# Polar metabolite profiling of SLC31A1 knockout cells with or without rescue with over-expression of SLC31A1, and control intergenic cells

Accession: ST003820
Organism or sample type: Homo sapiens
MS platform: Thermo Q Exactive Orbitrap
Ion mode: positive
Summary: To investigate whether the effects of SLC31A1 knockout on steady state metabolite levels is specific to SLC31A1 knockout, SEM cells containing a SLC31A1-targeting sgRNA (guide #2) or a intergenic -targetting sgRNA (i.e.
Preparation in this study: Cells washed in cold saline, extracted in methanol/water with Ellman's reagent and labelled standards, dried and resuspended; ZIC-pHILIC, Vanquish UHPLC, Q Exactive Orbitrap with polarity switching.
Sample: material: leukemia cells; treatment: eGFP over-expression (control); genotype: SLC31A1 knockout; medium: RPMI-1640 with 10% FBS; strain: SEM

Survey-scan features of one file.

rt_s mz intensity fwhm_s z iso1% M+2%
413 167.048 3.3e5 22 - - -
413 166.072 2.6e5 18 - - -
415 204.044 2.3e6 21 1 6 -
415 184.061 4.0e5 16 - - -
415 257.054 3.7e5 10 - - -
415 202.071 3.2e5 22 - - -
415 207.047 2.2e5 27 - - -
415 89.107 1.8e5 53 - - -
417 164.092 1.2e6 13 - - -
417 458.125 9.4e5 8 - - -
417 261.121 4.7e5 18 - - -
417 366.076 4.4e5 10 - - -
417 413.142 3.5e5 13 - - -
417 166.051 2.4e5 34 - - -
417 255.109 2.1e5 13 - - -
418 253.130 1.0e6 8 - - -
418 371.193 1.0e6 8 - - -
418 653.105 9.6e5 8 - - -
418 213.087 9.4e5 25 - - -
418 410.969 6.9e5 10 - - -
418 227.103 6.7e5 27 - - -
418 267.109 6.4e5 10 - - -
418 186.087 6.1e5 14 - - -
418 160.097 4.4e5 19 - - -
418 242.113 4.3e5 22 - - -
418 181.061 4.1e5 11 - - -
418 265.093 4.0e5 10 - - -
418 267.098 3.8e5 6 - - -
418 270.109 3.3e5 11 - - -
418 195.077 2.6e5 11 - - -
418 433.139 2.6e5 10 - - -
418 233.059 2.5e5 6 - - -
418 142.086 2.0e5 24 - - -
418 287.087 2.0e5 16 - - -
418 196.144 1.7e5 8 - - -
420 256.093 2.0e6 8 - - -
420 153.066 2.0e6 8 - - -
420 227.064 2.0e6 8 - - -
420 185.056 1.8e6 13 - - -
420 144.065 1.7e6 8 - - -
420 135.055 1.6e6 6 - - -
420 280.090 1.6e6 6 - - -
420 228.098 1.5e6 8 - - -
420 230.114 1.5e6 13 - - -
420 209.067 1.5e6 8 - - -
420 215.066 1.4e6 10 - - -
420 258.108 1.3e6 8 - - -
420 245.077 1.3e6 11 - - -
420 169.061 1.3e6 11 - - -
420 229.082 1.2e6 10 - - -
420 559.999 1.2e6 8 1 25 40
420 148.050 1.1e6 8 - - -
420 107.060 8.9e5 10 - - -
420 119.016 8.8e5 8 - - -
420 183.077 8.0e5 29 - - -
420 214.082 7.4e5 8 - - -
420 165.027 7.2e5 8 - - -
420 138.055 7.1e5 10 - - -
420 192.087 7.0e5 14 - - -
420 226.082 6.5e5 10 - - -
420 776.968 6.3e5 6 - - -
420 257.077 6.3e5 8 - - -
420 208.064 6.3e5 6 - - -
420 215.103 6.1e5 22 - - -
420 230.066 6.0e5 10 - - -
420 216.098 5.6e5 10 - - -
420 301.049 5.5e5 11 - - -
420 259.092 5.5e5 10 - - -
420 245.993 5.4e5 6 - - -
420 156.077 5.3e5 29 - - -
420 180.077 5.0e5 13 - - -
420 247.093 4.9e5 8 - - -
420 240.098 4.8e5 11 - - -
420 243.097 4.8e5 11 - - -
420 367.198 4.8e5 8 - - -
420 146.081 4.3e5 16 - - -
420 275.087 3.9e5 10 - - -
420 327.166 3.7e5 11 - - -
420 186.040 3.7e5 10 - - -
420 293.023 3.6e5 6 - - -
420 254.113 3.6e5 11 - - -
420 194.092 3.5e5 16 - - -
420 214.071 3.5e5 14 - - -
420 250.051 3.4e5 16 - - -
420 128.071 3.4e5 14 - - -
420 488.006 3.3e5 6 - - -
420 144.042 3.3e5 6 - - -
420 225.098 3.3e5 30 - - -
420 174.076 3.3e5 24 - - -
420 367.006 3.2e5 8 - - -
420 233.113 3.1e5 18 - - -
420 268.092 3.1e5 10 - - -
420 229.118 3.1e5 17 - - -
420 806.942 3.1e5 8 - - -
420 162.112 3.0e5 13 - - -
420 273.072 2.9e5 13 - - -
420 170.081 2.9e5 8 - - -
420 225.087 2.8e5 11 - - -
420 160.060 2.7e5 14 - - -
420 246.108 2.6e5 16 - - -
420 312.120 2.5e5 10 - - -
420 159.022 2.5e5 6 - - -
420 288.119 2.4e5 8 - - -
420 208.071 2.4e5 13 - - -
420 74.024 2.4e5 13 - - -
420 168.011 2.4e5 8 - - -
420 271.092 2.4e5 21 - - -
420 238.082 2.4e5 13 - - -
420 336.065 2.4e5 22 - - -
420 226.071 2.4e5 8 - - -
420 197.092 2.3e5 22 - - -
420 220.082 2.2e5 22 - - -
420 206.066 2.2e5 13 - - -
420 120.044 2.2e5 11 - - -
420 236.103 2.2e5 6 - - -
420 289.103 2.0e5 14 - - -
420 194.056 2.0e5 13 - - -
420 178.061 1.8e5 14 - - -
420 272.124 1.8e5 25 - - -
421 231.098 1.8e6 11 - - -
421 261.145 1.8e6 11 - - -
421 172.060 1.5e6 8 - - -
421 114.091 1.5e6 91 - - -
421 162.076 1.4e6 11 - - -
421 205.082 1.4e6 10 - - -
421 217.118 1.3e6 32 - - -
421 154.050 1.1e6 10 - - -
421 184.072 1.1e6 13 - - -
421 176.038 1.0e6 10 - - -
421 121.040 8.3e5 10 - - -
421 201.051 6.9e5 8 - - -
421 186.124 6.7e5 10 - - -
421 129.102 6.1e5 22 - - -
421 202.119 5.7e5 21 - - -
421 198.055 5.5e5 14 - - -
421 188.055 5.4e5 11 - - -
421 196.072 5.3e5 14 - - -
421 210.087 5.3e5 40 - - -
421 288.203 5.1e5 16 - - -
421 284.161 5.0e5 11 - - -
421 158.027 4.9e5 11 - - -
421 156.066 4.5e5 45 - - -
421 231.061 4.3e5 11 - - -
421 148.060 4.3e5 11 - - -
421 341.182 4.2e5 13 - - -
421 226.119 3.9e5 30 - - -
421 142.134 3.7e5 57 - - -
421 142.061 3.5e5 21 - - -
421 232.129 3.4e5 22 - - -
421 169.097 3.0e5 22 - - -
421 126.055 3.0e5 37 - - -
421 144.102 2.9e5 14 - - -
421 186.076 2.8e5 16 - - -
421 203.066 2.5e5 11 - - -
421 149.071 2.4e5 14 - - -
421 232.082 2.4e5 14 - - -
421 200.055 2.2e5 10 - - -
421 209.092 2.2e5 25 - - -
421 286.103 2.1e5 8 - - -
421 274.140 2.1e5 18 - - -
421 216.087 2.0e5 18 - - -
421 244.081 2.0e5 10 - - -
421 224.103 1.9e5 30 - - -
421 151.050 1.8e5 8 - - -
423 261.108 1.7e6 27 - - -
423 284.034 1.4e6 10 - - -
423 172.108 1.3e6 21 - - -
423 147.076 5.6e5 18 - - -
423 303.082 4.4e5 19 - - -
423 332.134 4.2e5 17 - - -
423 170.056 3.9e5 8 - - -
423 105.066 2.9e5 22 - - -
423 179.081 2.0e5 70 - - -
425 257.186 4.9e5 16 - - -
425 158.045 3.6e5 13 - - -
425 118.081 2.8e5 11 - - -
425 236.077 2.6e5 8 - - -
425 190.071 2.4e5 95 - - -
426 73.076 2.0e6 6 - - -
426 137.082 1.1e6 6 - - -
426 154.097 1.1e6 21 - - -
426 151.098 7.4e5 8 - - -
426 204.123 7.1e5 6 - - -
426 123.067 6.8e5 5 - - -
426 179.093 5.3e5 6 - - -
426 159.113 5.3e5 11 - - -
426 178.108 4.6e5 10 - - -
426 193.108 4.3e5 6 - - -
426 149.082 4.2e5 8 - - -
426 175.098 4.2e5 8 - - -
426 118.091 4.0e5 11 - - -
426 171.090 3.7e5 14 - - -
426 118.090 3.3e5 11 - - -
426 150.103 3.3e5 10 - - -
426 145.097 3.2e5 13 - - -
426 114.066 3.0e5 11 - - -
426 134.071 2.8e5 8 - - -
426 150.076 2.4e5 21 - - -
426 209.103 2.3e5 10 - - -
426 195.088 1.9e5 11 - - -
